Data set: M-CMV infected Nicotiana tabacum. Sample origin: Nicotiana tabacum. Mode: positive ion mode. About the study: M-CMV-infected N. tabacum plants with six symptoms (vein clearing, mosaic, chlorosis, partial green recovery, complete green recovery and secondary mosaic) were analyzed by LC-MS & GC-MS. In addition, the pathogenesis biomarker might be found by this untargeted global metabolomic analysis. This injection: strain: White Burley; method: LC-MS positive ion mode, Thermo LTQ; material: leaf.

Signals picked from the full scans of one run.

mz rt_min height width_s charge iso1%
329.6 3.63 2.2e4 2 - -
482.3 3.63 2.1e4 2 - -
298.2 3.63 1.3e4 3 - -
385.4 3.63 1.3e4 2 - -
92.1 3.63 1.2e4 8 - -
462.1 3.63 1.2e4 25 - -
700.2 3.64 5.9e4 2 1 51
722.5 3.64 1.6e4 2 - -
225.1 3.65 3.3e4 2 - -
242.1 3.65 1.8e4 2 - -
343.3 3.65 1.6e4 2 - -
440.5 3.65 1.1e4 7 - -
124.0 3.65 3.7e4 33 - -
379.4 3.65 1.9e4 2 - -
430.3 3.65 1.2e4 3 - -
299.3 3.66 2.6e4 2 - -
350.4 3.66 2.1e4 2 - -
306.4 3.67 6.2e4 2 1 25
327.3 3.67 2.5e4 2 - -
469.3 3.67 1.6e4 5 - -
325.3 3.67 2.0e4 2 - -
246.1 3.67 1.5e4 5 - -
356.3 3.67 1.2e4 3 - -
750.1 3.67 1.1e4 2 - -
405.5 3.67 1.1e4 3 - -
759.7 3.68 3.0e4 4 - -
839.4 3.68 2.8e4 3 1 32
541.5 3.68 1.7e4 2 - -
459.4 3.68 1.3e4 6 - -
411.4 3.69 3.3e4 2 1 34
86.2 3.69 1.9e4 9 - -
406.2 3.69 1.9e4 2 - -
485.4 3.69 1.7e4 3 - -
845.6 3.69 1.6e4 2 - -
542.5 3.69 1.1e4 4 - -
747.5 3.69 1.1e4 4 - -
105.8 3.70 6.0e4 7 - -
823.3 3.70 5.3e4 2 1 32
388.2 3.70 2.4e4 2 - -
378.3 3.70 1.7e4 2 - -
